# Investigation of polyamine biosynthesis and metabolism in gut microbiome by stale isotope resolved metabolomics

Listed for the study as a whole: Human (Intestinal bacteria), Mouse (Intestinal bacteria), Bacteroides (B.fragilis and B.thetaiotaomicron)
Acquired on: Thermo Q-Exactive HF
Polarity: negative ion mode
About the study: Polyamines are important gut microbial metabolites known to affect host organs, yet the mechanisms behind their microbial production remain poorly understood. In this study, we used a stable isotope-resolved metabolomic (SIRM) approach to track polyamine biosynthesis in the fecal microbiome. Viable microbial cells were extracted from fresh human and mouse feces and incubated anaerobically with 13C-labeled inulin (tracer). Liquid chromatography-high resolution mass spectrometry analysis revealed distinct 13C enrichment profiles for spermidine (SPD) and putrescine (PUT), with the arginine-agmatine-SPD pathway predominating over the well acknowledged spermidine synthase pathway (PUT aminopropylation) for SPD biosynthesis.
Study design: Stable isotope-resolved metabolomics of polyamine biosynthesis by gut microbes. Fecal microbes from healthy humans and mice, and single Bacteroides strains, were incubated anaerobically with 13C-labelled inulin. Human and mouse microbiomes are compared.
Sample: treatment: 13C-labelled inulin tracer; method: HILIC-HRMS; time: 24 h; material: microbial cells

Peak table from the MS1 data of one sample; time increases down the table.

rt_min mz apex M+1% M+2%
6.98 115.057 6.5e5 9 -
6.98 75.007 5.4e5 - -
7.01 91.020 2.2e6 - -
7.04 101.058 1.4e6 - -
7.05 114.054 9.3e6 0 -
7.05 150.057 9.6e5 - -
7.05 59.012 8.0e5 6 -
7.05 142.048 5.9e5 7 -
7.06 101.058 1.6e6 - -
7.08 96.967 2.0e6 - -
7.11 65.012 2.7e6 - -
7.11 277.084 2.2e6 - -
7.11 101.058 2.1e6 - -
7.11 164.036 1.6e6 - -
7.11 115.074 1.4e6 - -
7.11 98.964 1.1e6 - -
7.11 87.043 7.2e5 5 -
7.12 128.033 1.3e6 - -
7.12 61.986 1.0e6 4 -
7.12 150.057 1.0e6 - -
7.12 121.027 5.3e5 - -
7.14 98.964 9.0e5 - -
7.14 59.012 7.0e5 - -
7.14 87.043 4.8e5 - -
7.17 128.033 8.7e5 - -
7.21 115.074 1.4e6 - -
7.21 165.038 1.2e6 - -
7.22 180.064 9.8e6 10 -
7.22 96.967 4.4e6 1 36
7.22 91.020 2.7e6 3 2
7.22 101.058 2.0e6 - -
7.22 61.986 1.9e6 - -
7.22 68.994 1.6e6 - -
7.22 164.036 1.6e6 - -
7.22 59.012 8.1e5 - -
7.22 87.043 6.6e5 - -
7.22 121.027 6.3e5 - -
7.22 93.032 5.8e5 - -
7.22 130.085 4.8e5 - -
7.22 176.045 1.9e6 - -
7.22 435.124 1.7e6 17 -
7.22 115.074 1.4e6 8 -
7.22 399.147 1.3e6 - -
7.22 61.994 1.1e6 - -
7.22 258.180 9.8e5 13 -
7.22 161.043 9.6e5 7 -
7.22 177.048 8.6e5 - -
7.22 282.082 8.5e5 - -
7.22 134.892 8.2e5 - -
7.22 290.086 6.1e5 10 -
7.22 80.915 5.2e5 - -
7.22 197.805 4.6e5 - -
7.22 178.052 4.5e5 - -
7.22 245.112 4.4e5 13 -
7.23 61.995 5.0e5 - -
7.24 167.994 1.2e6 - -
7.24 61.986 8.1e5 - -
7.25 114.054 1.2e6 - -
7.26 165.038 8.7e5 - -
7.26 128.033 7.3e5 - -
7.29 98.964 1.1e6 - -
7.29 68.994 1.1e6 - -
7.31 101.058 1.5e6 - -
7.31 167.994 1.1e6 - -
7.31 165.038 9.9e5 - -
7.31 61.994 5.5e5 - -
7.31 78.917 4.6e5 - -
7.32 96.967 3.4e6 - -
7.32 98.964 1.2e6 - -
7.32 134.892 6.5e5 - -
7.32 80.915 4.5e5 - -
7.33 176.045 1.3e6 - -
7.33 437.120 5.0e5 20 3
7.34 146.043 5.9e6 - -
7.34 165.038 1.1e6 - -
7.34 128.033 9.4e5 - -
7.36 101.058 1.2e6 - -
7.38 98.964 1.6e6 - -
7.41 68.994 1.1e6 - -
7.41 167.018 9.7e5 - -
7.41 59.012 7.0e5 - -
7.41 96.967 5.0e6 - -
7.41 115.074 1.0e6 - -
7.43 176.045 1.4e6 - -
7.44 91.020 1.0e6 - -
7.45 167.018 1.3e6 - -
7.45 115.074 1.0e6 - -
7.45 167.994 1.0e6 - -
7.46 96.967 4.8e6 - -
7.46 150.057 6.7e5 - -
7.48 98.964 2.6e6 1 -
7.48 91.020 1.8e6 - -
7.48 101.058 1.8e6 - -
7.48 61.986 1.6e6 - -
7.48 68.994 1.3e6 - -
7.48 62.995 5.6e5 - -
7.50 115.074 1.1e6 - -
7.50 167.994 1.1e6 - -
7.50 93.032 5.7e5 - -
7.50 91.020 2.2e6 - -
